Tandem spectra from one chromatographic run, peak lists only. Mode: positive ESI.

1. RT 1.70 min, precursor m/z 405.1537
m/z | Height
----- | -----
57.0521 | 3.4
107.0493 | 15.8
161.0595 | 8.3
167.0703 | 100.0
168.0741 | 4.6
173.0594 | 3.4
202.7789 | 3.4
203.0700 | 8.3
283.0965 | 3.7

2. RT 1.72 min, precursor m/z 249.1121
m/z | Height
----- | -----
61.0111 | 3.5
97.0289 | 3.3
128.0619 | 3.8
129.0698 | 22.9
131.0856 | 33.0
143.0853 | 10.9
144.0568 | 7.0
145.0648 | 8.4
147.0443 | 3.2
153.0698 | 3.5
157.0649 | 16.4
159.0803 | 86.6
160.0844 | 4.1
161.0960 | 24.9
169.0760 | 4.4
170.0728 | 7.8
170.9135 | 12.7
171.0801 | 19.1
173.0598 | 9.4
174.0654 | 3.7
175.0750 | 8.2
187.0751 | 53.4
188.0791 | 3.9
188.9247 | 20.0
189.0906 | 31.9
198.0668 | 3.5
199.0756 | 3.9
203.0704 | 4.0
204.0780 | 36.5
205.0845 | 8.1
206.0924 | 3.4
216.0777 | 10.9
219.1014 | 8.7
221.1165 | 7.5
231.1017 | 21.1
249.1118 | 100.0

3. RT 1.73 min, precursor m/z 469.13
m/z | Height
----- | -----
89.8689 | 3.6
153.0180 | 100.0
154.0216 | 38.0
155.0233 | 4.4
175.0365 | 17.3
183.0649 | 4.0
185.0418 | 4.6
204.0759 | 3.2
229.0676 | 5.2
272.1032 | 3.7
317.0842 | 90.6
318.0882 | 4.1
469.1292 | 77.0

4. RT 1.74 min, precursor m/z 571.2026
m/z | Height
----- | -----
85.0289 | 3.2
109.0282 | 3.7
127.0385 | 7.4
133.0649 | 11.4
137.0597 | 21.0
153.0181 | 100.0
165.0906 | 10.5
171.0290 | 10.0

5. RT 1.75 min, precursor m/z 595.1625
m/z | Height
----- | -----
81.0341 | 2.2
153.0182 | 7.7
173.9937 | 1.5
180.9083 | 1.5
192.0036 | 10.2
205.0473 | 9.1
210.1823 | 1.5
281.0988 | 3.3
337.0512 | 3.4
338.0564 | 3.4
343.0449 | 1.5
344.0456 | 2.1
355.0652 | 2.4
595.1628 | 100.0

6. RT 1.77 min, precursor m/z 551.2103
m/z | Height
----- | -----
153.0179 | 5.2
189.0518 | 9.0
205.0470 | 100.0
206.0508 | 3.6
241.9490 | 3.1
249.0727 | 4.2
250.0809 | 27.9
263.0885 | 14.5
293.0995 | 47.0
305.0995 | 4.5
307.1151 | 49.2
308.1184 | 3.8
520.3488 | 23.2
521.3496 | 12.2
551.2102 | 12.2

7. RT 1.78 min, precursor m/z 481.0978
m/z | Height
----- | -----
114.0913 | 4.8
137.0596 | 30.1
153.0181 | 78.5
154.0218 | 5.8
167.0338 | 100.0
168.0380 | 7.2
265.0857 | 5.3

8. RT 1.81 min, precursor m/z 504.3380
m/z | Height
----- | -----
63.9478 | 23.8
63.9515 | 5.7
87.0445 | 3.8
89.0601 | 100.0
133.0859 | 35.8

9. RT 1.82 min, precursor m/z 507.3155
m/z | Height
----- | -----
63.9411 | 3.3
63.9448 | 5.1
153.0181 | 10.8
193.0501 | 2.3
205.0477 | 19.6
206.0542 | 4.4
217.0495 | 0.9
219.0633 | 1.1
235.0596 | 17.2
236.0623 | 2.0
245.0813 | 1.1
249.0739 | 1.2
259.0603 | 3.1
273.0760 | 0.7
289.0713 | 2.5
293.0992 | 8.6
301.0701 | 1.1
307.1147 | 6.0
319.0816 | 2.0
377.2039 | 2.5
379.2677 | 22.6
380.2701 | 3.2
489.3035 | 0.8
490.2933 | 1.0
507.3149 | 100.0

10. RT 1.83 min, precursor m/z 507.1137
m/z | Height
----- | -----
153.0181 | 87.7
154.0214 | 3.8
193.0494 | 3.0
205.0483 | 42.5
206.0545 | 8.6
217.0493 | 16.1
219.0633 | 3.0
235.0598 | 100.0
236.0633 | 8.9
245.0799 | 3.3
255.0661 | 3.0
259.0598 | 21.6
273.0755 | 3.9
283.0590 | 3.1
289.0702 | 8.9
293.0991 | 9.0
301.0700 | 11.6
307.1147 | 8.2
319.0808 | 12.9
337.0914 | 13.4
379.2678 | 6.3

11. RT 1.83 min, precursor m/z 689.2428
m/z | Height
----- | -----
205.0470 | 100.0
206.0506 | 4.0
218.0545 | 3.8
279.0839 | 14.1
415.1353 | 18.4
429.1512 | 22.0
689.2367 | 4.4

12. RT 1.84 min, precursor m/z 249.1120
m/z | Height
----- | -----
128.0622 | 6.4
129.0699 | 23.2
131.0856 | 34.9
133.0652 | 6.6
141.0696 | 6.1
143.0856 | 9.4
144.0570 | 5.1
145.0647 | 8.6
146.0722 | 4.3
157.0647 | 19.3
159.0803 | 76.6
160.0836 | 7.1
161.0960 | 26.9
169.0761 | 7.1
170.0722 | 7.4
171.0801 | 15.4
173.0594 | 7.1
174.0670 | 4.9
175.0748 | 5.4
187.0752 | 55.7
188.0796 | 7.3
188.9246 | 7.9
189.0909 | 27.7
198.0674 | 6.5
199.0746 | 10.9
203.0702 | 6.1
204.0780 | 36.6
205.0834 | 8.6
216.0782 | 12.5
217.0847 | 4.4
218.0938 | 7.0
219.1007 | 5.2
221.0440 | 5.6
221.1167 | 10.1
231.1014 | 26.2
249.1118 | 100.0

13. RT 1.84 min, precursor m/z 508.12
m/z | Height
----- | -----
153.0181 | 99.4
154.0214 | 12.5
205.0489 | 34.0
206.0536 | 10.5
217.0493 | 17.9
218.0526 | 4.7
233.0445 | 3.7
235.0598 | 100.0
236.0632 | 24.5
245.0806 | 4.0
255.0655 | 3.3
259.0598 | 22.6
260.0629 | 6.5
273.0754 | 3.7
283.0591 | 3.4
289.0701 | 8.6
290.0739 | 3.0
293.0993 | 3.6
301.0704 | 9.2
302.0733 | 3.5
319.0808 | 11.9
320.0851 | 4.7
337.0914 | 11.9
338.0953 | 4.8

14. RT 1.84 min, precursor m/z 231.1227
m/z | Height
----- | -----
55.0549 | 13.5
57.0342 | 13.9
69.0704 | 13.9
83.0860 | 100.0
84.0893 | 3.6
93.0704 | 5.1
95.0858 | 3.8
111.0807 | 33.6
121.0650 | 3.6
129.0909 | 5.9
139.0753 | 6.6
157.0857 | 15.7
175.0965 | 13.7
231.1213 | 5.0

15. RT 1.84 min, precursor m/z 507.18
m/z | Height
----- | -----
153.0181 | 90.3
154.0215 | 4.3
205.0491 | 28.8
206.0544 | 4.4
217.0494 | 17.7
233.0446 | 3.4
235.0599 | 100.0
236.0631 | 8.8
259.0597 | 24.2
273.0758 | 3.8
283.0589 | 3.7
289.0704 | 9.6
301.0704 | 9.8
319.0809 | 13.2
337.0914 | 13.8

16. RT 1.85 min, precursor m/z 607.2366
m/z | Height
----- | -----
63.9450 | 5.8
63.9487 | 22.2
153.0183 | 3.1
189.0521 | 44.8
190.0584 | 7.3
429.1512 | 6.8
444.1764 | 16.7
445.1830 | 100.0
446.1846 | 11.5
607.2360 | 27.0

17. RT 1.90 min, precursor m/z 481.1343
m/z | Height
----- | -----
63.9799 | 3.7
85.0289 | 6.0
103.0392 | 3.9
153.0182 | 100.0
154.0216 | 5.1
209.0809 | 5.0
221.0801 | 4.3
247.0966 | 10.1
255.0501 | 5.1
275.0913 | 15.4

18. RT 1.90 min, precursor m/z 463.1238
m/z | Height
----- | -----
153.0183 | 100.0
154.0217 | 4.7
221.0809 | 4.2
232.0728 | 4.6
247.0964 | 15.6
249.0760 | 3.2
275.0914 | 19.3
446.2620 | 7.2

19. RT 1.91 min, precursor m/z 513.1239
m/z | Height
----- | -----
125.0601 | 7.0
153.0546 | 56.8
154.0625 | 10.5
169.0494 | 17.5
170.0574 | 5.2
184.0728 | 16.4
185.0081 | 3.4
185.0808 | 100.0
186.0845 | 7.5

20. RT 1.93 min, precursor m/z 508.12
m/z | Height
----- | -----
153.0182 | 22.2
154.0215 | 3.3
193.0495 | 100.0
194.0529 | 21.8

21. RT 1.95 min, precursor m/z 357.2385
m/z | Height
----- | -----
85.0653 | 25.8
96.0811 | 10.1
113.0599 | 16.3
114.0916 | 100.0
115.0949 | 3.5
132.1019 | 11.9
190.1225 | 6.9
207.1497 | 3.2
208.1331 | 20.4
227.1750 | 6.6
228.1593 | 23.4
245.1858 | 8.1

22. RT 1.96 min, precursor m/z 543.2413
m/z | Height
----- | -----
63.9776 | 11.7
153.0186 | 3.4
161.0601 | 0.7
193.0502 | 1.5
411.1985 | 13.6
412.2005 | 0.8
516.4715 | 0.7
543.2410 | 100.0

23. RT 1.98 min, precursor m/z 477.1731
m/z | Height
----- | -----
205.0469 | 100.0
206.0505 | 6.8
266.0753 | 14.9
477.1722 | 13.4

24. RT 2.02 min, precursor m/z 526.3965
m/z | Height
----- | -----
63.8935 | 3.6
63.8972 | 8.4
96.0807 | 4.6
114.0915 | 100.0
115.0950 | 3.0
131.1177 | 5.4
153.0182 | 4.0
167.0704 | 3.4
169.1337 | 3.4
209.1645 | 7.2
226.1906 | 4.8
227.1752 | 23.7
228.1589 | 16.9
244.2017 | 8.7
322.2479 | 4.9
339.2750 | 3.8
340.2586 | 6.3
341.2424 | 7.5
357.2847 | 5.1

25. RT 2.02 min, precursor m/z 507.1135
m/z | Height
----- | -----
153.0181 | 55.4
189.0540 | 3.0
193.0494 | 19.8
195.0284 | 3.2
205.0492 | 33.8
206.0537 | 3.8
217.0493 | 14.0
231.0647 | 12.0
235.0598 | 100.0
236.0630 | 6.8
245.0807 | 23.5
255.0650 | 8.2
259.0598 | 22.6
283.0599 | 20.0
301.0702 | 31.3
345.0180 | 3.2

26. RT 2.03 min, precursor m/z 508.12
m/z | Height
----- | -----
153.0181 | 58.5
154.0214 | 7.6
189.0543 | 4.5
193.0495 | 12.6
205.0493 | 34.1
206.0530 | 7.7
217.0493 | 13.7
231.0647 | 14.7
232.0680 | 3.9
235.0598 | 100.0
236.0633 | 25.3
245.0805 | 20.9
246.0840 | 5.7
255.0659 | 8.5
259.0600 | 21.1
260.0635 | 6.9
273.0745 | 3.8
283.0598 | 18.4
284.0635 | 6.5
301.0703 | 29.7
302.0736 | 9.7

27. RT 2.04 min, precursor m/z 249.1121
m/z | Height
----- | -----
128.0620 | 5.8
129.0699 | 22.4
131.0855 | 35.5
133.0647 | 5.3
141.0696 | 6.4
143.0854 | 9.3
144.0569 | 6.6
145.0648 | 8.4
153.0697 | 4.5
157.0647 | 18.4
159.0803 | 78.3
160.0835 | 7.3
161.0959 | 24.1
169.0760 | 7.0
170.0721 | 8.3
171.0801 | 16.6
172.0518 | 4.2
173.0595 | 7.2
174.0674 | 4.2
175.0752 | 5.1
187.0752 | 57.0
188.0798 | 7.8
189.0908 | 29.6
198.0673 | 5.5
199.0751 | 10.5
203.0699 | 5.4
204.0779 | 35.1
205.0839 | 6.6
206.0935 | 4.4
216.0779 | 13.5
217.0847 | 4.3
218.0933 | 5.0
219.1011 | 5.8
221.1168 | 7.5
231.1013 | 24.2
249.1118 | 100.0

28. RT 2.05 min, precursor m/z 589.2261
m/z | Height
----- | -----
142.8994 | 1.1
153.0182 | 1.4
248.1586 | 1.3
249.1118 | 1.3
323.0903 | 1.3
341.0986 | 1.2
367.1250 | 1.4
397.1253 | 14.0
428.1481 | 1.4
443.1662 | 12.3
557.2011 | 1.9
574.2020 | 2.4
589.2253 | 100.0

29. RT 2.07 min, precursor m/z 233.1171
m/z | Height
----- | -----
79.0548 | 4.4
107.0495 | 3.2
117.0702 | 9.0
131.0499 | 4.3
132.0573 | 3.9
141.0701 | 16.9
142.0773 | 3.1
143.0858 | 12.1
144.0571 | 6.4
145.0650 | 38.8
145.1014 | 15.5
146.0686 | 2.9
153.0549 | 3.5
155.0857 | 11.7
158.0728 | 25.6
159.0782 | 3.3
167.0707 | 4.0
169.0648 | 19.8
170.0714 | 2.6
171.0807 | 9.1
172.0524 | 3.5
172.0881 | 3.6
173.0602 | 13.6
173.0963 | 59.2
174.0993 | 5.1
177.0547 | 10.0
183.0785 | 5.2
186.0676 | 6.5
191.0705 | 7.5
192.0783 | 31.4
201.0913 | 81.0
202.0950 | 9.1
203.0704 | 3.6
205.0861 | 16.3
218.0936 | 9.5
233.1175 | 100.0

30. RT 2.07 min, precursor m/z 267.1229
m/z | Height
----- | -----
105.0340 | 14.1
129.0701 | 9.4
131.0855 | 18.3
143.0856 | 3.8
145.0651 | 4.0
157.0651 | 8.7
159.0807 | 51.3
161.0967 | 14.7
171.0804 | 4.0
187.0757 | 45.0
189.0912 | 19.5
199.0754 | 4.0
204.0788 | 17.4
205.0842 | 3.0
216.0789 | 8.9
219.1022 | 15.1
221.1161 | 3.1
231.1020 | 11.1
249.1125 | 100.0
250.1157 | 10.1

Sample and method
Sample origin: Euphorbiaceae
Acquired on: Q-Exactive Plus
Preparation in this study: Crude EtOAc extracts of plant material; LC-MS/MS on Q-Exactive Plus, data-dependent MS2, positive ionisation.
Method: Q-Exactive Plus, ddMS2, positive mode
Setting: New Caledonia
Material: plant crude extract
Extract: ethyl acetate
Title: New Caledonian Euphorbiaceae part2
